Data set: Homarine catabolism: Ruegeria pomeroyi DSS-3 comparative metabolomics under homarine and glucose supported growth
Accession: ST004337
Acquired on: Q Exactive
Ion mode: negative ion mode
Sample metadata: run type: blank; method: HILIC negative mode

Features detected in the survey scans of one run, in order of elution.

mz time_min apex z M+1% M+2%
181.0134 11.60 1.1e5 - - -
162.0664 11.60 1.0e5 - - -
177.0773 11.60 9.9e4 - - -
189.0775 11.60 6.7e4 - - -
149.0459 11.60 6.5e4 - - -
173.0824 11.60 6.3e4 - - -
172.0621 11.60 5.8e4 - - -
96.0554 11.60 5.3e4 - - -
134.0349 11.61 2.0e5 - - -
130.0399 11.61 1.6e5 - - -
208.0199 11.61 1.2e5 - - -
111.0552 11.63 1.1e5 - - -
127.0502 11.63 5.1e4 - - -
397.9882 11.64 2.0e5 1 22 -
315.0811 11.64 1.9e5 - - -
341.9930 11.64 1.1e5 - - -
337.0630 11.64 8.8e4 - - -
363.9751 11.64 7.5e4 - - -
199.1698 11.64 6.4e4 - - -
320.0110 11.66 3.5e5 - - -
104.0341 11.66 1.3e5 - - -
359.0453 11.66 6.6e4 - - -
156.9956 11.66 4.3e4 - - -
122.9664 11.66 4.0e4 - - -
184.0013 11.66 3.9e4 - - -
110.9841 11.66 3.8e4 - - -
61.0006 11.67 3.3e5 - - -
61.0163 11.67 1.5e5 - - -
112.0141 11.67 5.3e4 - - -
278.0004 11.67 4.8e4 - - -
147.0666 11.69 1.3e5 - - -
283.6376 11.69 3.5e4 - - -
500.2025 11.72 2.6e5 - - -
123.9009 11.72 8.9e4 - - -
82.0479 11.74 3.5e4 - - -
80.0106 11.75 8.5e4 - - -
115.0057 11.75 6.2e4 - - -
65.0132 11.77 3.1e5 - - -
92.0242 11.77 2.7e5 - - -
82.0398 11.77 2.2e5 - - -
136.0506 11.77 1.9e5 - - -
124.0505 11.77 1.7e5 - - -
66.0085 11.77 1.7e5 - - -
122.0347 11.77 1.6e5 - - -
157.0511 11.77 1.4e5 - - -
134.0349 11.77 1.4e5 - - -
61.0163 11.77 1.4e5 - - -
107.0239 11.77 1.3e5 - - -
99.0188 11.77 1.2e5 - - -
108.0191 11.77 1.2e5 - - -
65.9973 11.77 1.2e5 - - -
152.0456 11.77 7.2e4 - - -
121.0396 11.77 7.1e4 - - -
134.0713 11.77 6.5e4 - - -
108.0555 11.77 5.7e4 - - -
96.0555 11.77 5.6e4 - - -
202.0729 11.77 5.0e4 - - -
103.9977 11.77 4.9e4 - - -
94.0286 11.77 4.7e4 - - -
134.8642 11.77 4.3e4 - - -
110.0428 11.77 4.1e4 - - -
119.0239 11.77 3.9e4 - - -
121.0509 11.78 1.8e5 - - -
171.0668 11.78 1.5e5 - - -
131.0352 11.78 1.3e5 - - -
226.8420 11.78 6.3e4 - - -
105.0446 11.80 1.7e5 - - -
148.0507 11.80 1.7e5 - - -
118.0399 11.80 1.6e5 - - -
61.0270 11.80 7.0e4 - - -
90.0086 11.80 6.8e4 - - -
173.0457 11.80 6.2e4 - - -
135.0554 11.80 5.2e4 - - -
103.0388 11.83 4.3e4 - - -
391.1230 11.85 1.5e5 - - -
61.0165 11.85 1.3e5 - - -
397.1130 11.85 8.3e4 - - -
491.0932 11.85 6.7e4 - - -
374.1280 11.85 5.6e4 - - -
389.1259 11.86 3.4e5 - - -
61.0027 11.86 1.1e5 - - -
87.0075 11.86 9.8e4 - - -
707.3057 11.86 6.5e4 - - -
146.0714 11.86 6.1e4 - - -
473.0821 11.86 5.4e4 - - -
388.1227 11.86 5.2e4 - - -
375.1310 11.88 2.8e5 - - -
399.1546 11.88 1.6e5 - - -
413.1161 11.88 5.9e4 - - -
416.1449 11.89 2.6e5 - - -
729.2866 11.89 4.5e4 - - -
415.1412 11.89 4.4e4 - - -
283.6374 11.91 4.5e4 - - -
61.0042 11.94 5.8e4 - - -
341.9995 11.94 4.9e4 - - -
228.0697 11.94 4.5e4 - - -
71.0126 11.96 4.2e4 - - -
128.0091 11.97 3.7e4 - - -
218.9630 11.99 4.2e4 - - -
132.0292 12.00 2.6e5 - - -
115.0389 12.00 8.2e4 - - -
142.0500 12.00 8.1e4 - - -
147.0666 12.00 6.9e4 - - -
198.0781 12.02 5.6e4 - - -
156.9508 12.02 4.8e4 - - -
341.1089 12.04 5.9e4 - - -
88.0392 12.04 5.6e4 - - -
288.9090 12.04 4.1e4 - - -
61.0361 12.05 9.5e4 - - -
140.9850 12.05 5.5e4 - - -
147.0289 12.07 1.6e5 - - -
354.8660 12.07 6.3e4 - - -
136.9356 12.07 3.8e4 - - -
196.9359 12.08 4.3e4 - - -
131.0353 12.10 1.2e5 - - -
144.0557 12.10 6.1e4 - - -
116.0342 12.10 4.6e4 - - -
101.0344 12.10 3.9e4 - - -
256.9143 12.10 3.9e4 - - -
212.9374 12.12 4.7e4 - - -
121.0396 12.12 4.2e4 - - -
146.0713 12.13 5.0e4 - - -
210.9134 12.13 4.4e4 - - -
252.9304 12.13 3.7e4 - - -
174.0400 12.15 9.3e4 - - -
61.0167 12.16 1.7e5 - - -
173.9609 12.16 3.7e4 - - -
221.1542 12.20 4.9e4 - - -
274.1045 12.20 4.5e4 - - -
150.9371 12.20 4.0e4 - - -
228.9151 12.20 4.0e4 - - -
123.9564 12.20 3.9e4 - - -
234.9322 12.21 1.2e5 - - -
332.8840 12.21 8.5e4 - - -
156.9541 12.23 7.1e4 - - -
177.0773 12.23 5.4e4 - - -
246.9298 12.23 3.6e4 - - -
123.9115 12.23 3.5e4 - - -
127.0502 12.23 3.5e4 - - -
145.0510 12.25 2.1e5 - - -
131.0352 12.25 1.1e5 - - -
300.9042 12.25 9.1e4 - - -
195.9388 12.25 4.8e4 - - -
90.0086 12.25 3.7e4 - - -
195.9054 12.26 4.3e4 - - -
152.0456 12.26 4.2e4 - - -
199.1698 12.28 5.1e4 - - -
176.9284 12.28 4.1e4 - - -
77.0534 12.30 3.6e5 - - -
102.0264 12.30 8.9e4 - - -
129.0182 12.30 4.3e4 - - -
120.0370 12.31 1.2e5 - - -
204.9126 12.31 5.1e4 - - -
216.9215 12.31 5.1e4 - - -
322.8861 12.31 4.4e4 - - -
134.0714 12.34 3.9e4 - - -
192.9974 12.38 8.9e4 - - -
84.9894 12.38 4.9e4 - - -
173.0459 12.38 4.5e4 - - -
473.2831 12.38 4.1e4 - - -
105.9347 12.38 3.4e4 - - -
108.0191 12.40 6.5e4 - - -
127.0502 12.40 3.9e4 - - -
136.9355 12.40 3.8e4 - - -
150.9372 12.40 3.6e4 - - -
177.0399 12.40 3.2e4 - - -
170.0089 12.41 7.0e4 - - -
173.0104 12.41 3.7e4 - - -
144.0557 12.43 5.6e4 - - -
232.9903 12.43 4.3e4 - - -
164.0457 12.43 3.8e4 - - -
116.9274 12.45 3.1e5 - - -
65.0132 12.46 1.7e5 - - -
65.9973 12.46 1.3e5 - - -
214.0804 12.46 1.1e5 - - -
66.0085 12.46 9.6e4 - - -
61.0076 12.46 4.6e4 - - -
195.0291 12.46 4.4e4 - - -
293.8911 12.46 4.3e4 - - -
145.0132 12.48 1.8e5 - - -
136.0506 12.48 1.4e5 - - -
316.8787 12.48 4.1e4 - - -
283.6297 12.48 3.3e4 - - -
61.0357 12.49 9.0e4 - - -
149.0459 12.49 5.4e4 - - -
93.0081 12.49 4.6e4 - - -
113.0345 12.49 3.9e4 - - -
108.9951 12.49 3.2e4 - - -
195.9052 12.51 3.2e4 - - -
101.0232 12.53 1.1e5 - - -
61.0029 12.53 9.7e4 - - -
246.9297 12.53 4.2e4 - - -
239.1398 12.53 3.3e4 - - -
116.0342 12.54 4.9e4 - - -
272.8833 12.54 3.9e4 - - -
116.0243 12.54 3.8e4 - - -
156.9541 12.56 3.8e4 - - -
157.0112 12.59 5.8e4 - - -
161.0082 12.63 4.3e4 - - -
173.0459 12.63 4.2e4 - - -
